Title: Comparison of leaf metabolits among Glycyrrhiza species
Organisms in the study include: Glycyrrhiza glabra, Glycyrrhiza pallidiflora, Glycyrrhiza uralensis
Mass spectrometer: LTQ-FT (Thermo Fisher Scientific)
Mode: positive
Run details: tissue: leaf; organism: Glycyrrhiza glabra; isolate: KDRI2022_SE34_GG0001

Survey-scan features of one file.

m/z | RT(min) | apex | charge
527.247 | 36.52 | 7.3e5 | 1
487.254 | 36.52 | 5.7e5 | 1
505.265 | 36.52 | 4.7e5 | 1
837.246 | 36.52 | 2.6e5 | 1
854.273 | 36.52 | 1.7e5 | 1
531.114 | 36.61 | 4.0e5 | 1
756.309 | 36.64 | 1.5e5 | 1
973.502 | 36.67 | 5.8e5 | 1
662.238 | 36.76 | 1.6e5 | 1
547.145 | 36.78 | 4.1e5 | 1
732.317 | 36.78 | 2.4e5 | 1
842.309 | 36.81 | 6.4e5 | 1
825.283 | 36.81 | 4.5e5 | 1
847.265 | 36.81 | 3.5e5 | 1
378.035 | 36.81 | 2.1e5 | -
842.262 | 36.81 | 1.5e5 | 1
517.134 | 36.83 | 2.2e6 | 1
517.117 | 36.83 | 4.3e5 | 1
376.038 | 36.83 | 2.2e5 | -
1033.263 | 36.83 | 1.6e5 | 1
639.193 | 36.88 | 2.7e5 | 1
417.118 | 36.88 | 2.4e5 | 1
421.149 | 36.90 | 1.6e5 | 1
702.306 | 36.97 | 6.8e5 | 1
959.524 | 36.97 | 4.2e5 | 1
702.274 | 36.97 | 1.5e5 | 1
483.221 | 37.00 | 5.8e5 | 1
461.239 | 37.00 | 5.5e5 | 1
478.265 | 37.00 | 3.6e5 | 1
676.218 | 37.06 | 1.7e5 | 1
943.491 | 37.14 | 2.5e5 | 1
957.508 | 37.21 | 6.5e5 | 1
376.038 | 37.21 | 2.3e5 | -
827.444 | 37.29 | 2.8e5 | 1
702.306 | 37.29 | 1.6e5 | 1
419.134 | 37.32 | 7.0e5 | 1
837.262 | 37.32 | 1.7e5 | 1
1231.613 | 37.42 | 4.5e5 | 1
616.309 | 37.42 | 1.6e5 | 2
1105.581 | 37.47 | 3.1e5 | 1
563.213 | 37.52 | 2.5e5 | 1
929.512 | 37.52 | 2.3e5 | 1
943.492 | 37.54 | 2.0e5 | 1
770.382 | 37.54 | 1.8e5 | -
775.337 | 37.54 | 1.5e5 | -
376.038 | 37.56 | 2.4e5 | 1
503.119 | 37.63 | 1.1e6 | 1
503.101 | 37.63 | 1.6e5 | 1
1317.612 | 37.66 | 3.0e5 | 1
659.310 | 37.66 | 1.5e5 | 2
327.159 | 37.69 | 1.5e5 | 1
697.341 | 37.73 | 1.6e5 | 1
1201.601 | 37.75 | 1.7e5 | 1
315.159 | 37.78 | 1.0e6 | 1
297.149 | 37.78 | 8.4e5 | 1
573.197 | 37.78 | 2.9e5 | 1
297.143 | 37.78 | 2.2e5 | 1
298.152 | 37.78 | 2.1e5 | -
315.152 | 37.78 | 2.1e5 | 1
315.159 | 37.80 | 8.5e5 | 1
509.236 | 37.84 | 1.5e5 | 1
297.149 | 37.87 | 2.6e5 | -
1009.263 | 37.87 | 2.1e5 | 1
505.135 | 37.89 | 2.6e6 | 1
505.117 | 37.89 | 3.9e5 | 1
1026.289 | 37.92 | 2.6e5 | 1
1031.245 | 37.92 | 2.5e5 | 1
522.161 | 37.92 | 2.3e5 | 1
527.116 | 37.94 | 2.5e5 | 1
821.251 | 38.06 | 7.3e5 | 1
843.234 | 38.06 | 2.1e5 | 1
821.206 | 38.06 | 1.7e5 | 1
987.482 | 38.13 | 2.3e5 | 1
376.038 | 38.13 | 2.2e5 | -
702.307 | 38.18 | 4.1e6 | 1
702.274 | 38.18 | 1.1e6 | 1
702.293 | 38.18 | 7.5e5 | 1
609.281 | 38.18 | 3.4e5 | 1
351.144 | 38.18 | 2.9e5 | 2
351.153 | 38.18 | 2.2e5 | -
982.402 | 38.18 | 1.9e5 | 1
303.084 | 38.18 | 1.6e5 | 1
583.179 | 38.20 | 8.4e5 | 1
578.224 | 38.20 | 3.5e5 | 1
879.240 | 38.20 | 2.4e5 | 1
298.129 | 38.20 | 1.9e5 | -
863.275 | 38.20 | 1.9e5 | 1
735.251 | 38.28 | 5.7e5 | 1
708.381 | 38.28 | 2.6e5 | 1
735.214 | 38.28 | 1.5e5 | 1
713.337 | 38.30 | 2.5e5 | 1
700.291 | 38.36 | 3.3e5 | 1
376.038 | 38.36 | 2.3e5 | -
589.192 | 38.36 | 1.5e5 | -
973.502 | 38.39 | 1.1e6 | 1
715.352 | 38.39 | 2.9e5 | 1
675.359 | 38.39 | 2.8e5 | 1
710.397 | 38.39 | 2.4e5 | 1
973.440 | 38.39 | 2.4e5 | 1
973.478 | 38.39 | 1.6e5 | 1
371.113 | 38.49 | 4.4e5 | 1
569.294 | 38.49 | 3.0e5 | 1
564.338 | 38.49 | 2.5e5 | 1
533.129 | 38.51 | 6.0e5 | 1
702.306 | 38.51 | 5.5e5 | 1
508.255 | 38.56 | 4.1e5 | 1
841.405 | 38.68 | 1.8e5 | 1
841.424 | 38.72 | 8.9e5 | 1
910.372 | 38.72 | 4.1e5 | 1
569.294 | 38.72 | 3.7e5 | 1
893.346 | 38.72 | 2.7e5 | 1
915.328 | 38.72 | 2.6e5 | 1
564.338 | 38.72 | 2.5e5 | 1
376.039 | 38.72 | 1.9e5 | -
841.376 | 38.72 | 1.6e5 | 1
726.392 | 38.83 | 3.3e5 | 1
731.347 | 38.83 | 2.3e5 | 1
691.355 | 38.83 | 1.7e5 | 1
702.307 | 38.85 | 1.3e6 | 1
702.274 | 38.85 | 2.8e5 | 1
702.294 | 38.85 | 1.8e5 | 1
594.255 | 38.88 | 4.7e5 | 1
577.228 | 38.88 | 3.2e5 | 1
1123.680 | 38.93 | 1.8e5 | 1
589.192 | 38.96 | 4.0e5 | 1
376.038 | 38.96 | 2.1e5 | 1
591.208 | 38.96 | 2.1e5 | 1
235.181 | 38.96 | 1.6e5 | 1
373.129 | 38.99 | 1.9e5 | -
416.244 | 38.99 | 1.5e5 | 1
827.444 | 39.03 | 9.1e5 | 1
827.398 | 39.03 | 2.1e5 | 1
827.427 | 39.03 | 2.0e5 | 1
849.426 | 39.03 | 1.5e5 | 1
943.492 | 39.16 | 5.5e5 | 1
585.289 | 39.16 | 4.1e5 | 1
580.333 | 39.19 | 3.6e5 | 1
730.302 | 39.19 | 1.7e5 | 1
376.038 | 39.26 | 1.9e5 | -
273.076 | 39.33 | 3.1e5 | 1
313.144 | 39.33 | 2.2e5 | 1
357.133 | 39.51 | 2.4e6 | 1
339.123 | 39.51 | 1.0e6 | 1
357.125 | 39.51 | 6.1e5 | 1
358.137 | 39.51 | 5.6e5 | 1
357.130 | 39.51 | 3.8e5 | 1
339.115 | 39.51 | 2.4e5 | 1
271.055 | 39.61 | 2.5e5 | 1
271.060 | 39.63 | 8.8e5 | 1
341.139 | 39.63 | 2.1e5 | 1
271.058 | 39.63 | 1.5e5 | 1
1045.559 | 39.66 | 5.1e5 | 1
379.191 | 39.74 | 1.5e5 | 1
339.159 | 39.77 | 4.0e5 | 1
357.170 | 39.77 | 2.8e5 | 1
713.333 | 39.77 | 2.0e5 | 1
730.359 | 39.77 | 1.9e5 | 1
735.315 | 39.77 | 1.6e5 | 1
374.196 | 39.79 | 9.3e5 | 1
374.187 | 39.79 | 1.8e5 | 1
431.243 | 39.79 | 1.6e5 | 1
379.152 | 39.82 | 5.3e5 | 1
453.225 | 39.84 | 2.9e5 | 1
609.281 | 39.84 | 2.4e5 | -
301.064 | 39.91 | 2.3e5 | 1
302.074 | 39.91 | 2.1e5 | -
965.510 | 39.93 | 1.6e5 | 1
943.528 | 39.95 | 7.5e5 | 1
301.071 | 39.95 | 7.0e5 | 1
943.468 | 39.95 | 1.5e5 | 1
675.267 | 39.95 | 1.5e5 | 1
355.118 | 40.05 | 2.7e6 | 1
709.229 | 40.05 | 9.5e5 | 1
355.109 | 40.05 | 5.7e5 | 1
301.072 | 40.05 | 4.1e5 | -
337.107 | 40.05 | 3.5e5 | 1
726.256 | 40.05 | 2.0e5 | 1
709.195 | 40.05 | 1.6e5 | 1
355.118 | 40.11 | 1.7e6 | -
374.196 | 40.24 | 2.8e5 | 1
553.299 | 40.27 | 8.8e5 | 1
513.306 | 40.27 | 8.1e5 | 1
548.343 | 40.27 | 4.8e5 | 1
351.253 | 40.27 | 2.0e5 | 1
1123.679 | 40.27 | 1.7e5 | -
399.108 | 40.39 | 2.4e5 | -
385.128 | 40.53 | 1.3e6 | 1
386.132 | 40.53 | 2.7e5 | 1
385.118 | 40.53 | 2.4e5 | 1
769.250 | 40.53 | 2.4e5 | 1
367.118 | 40.53 | 1.6e5 | 1
297.149 | 40.63 | 1.7e5 | 1
529.301 | 40.66 | 2.2e5 | 1
376.038 | 40.66 | 1.8e5 | -
357.170 | 40.66 | 1.7e5 | -
564.338 | 40.69 | 1.1e6 | 1
569.294 | 40.69 | 6.8e5 | 1
564.317 | 40.69 | 1.6e5 | 1
315.159 | 40.72 | 7.4e5 | 1
843.454 | 40.72 | 2.2e5 | 1
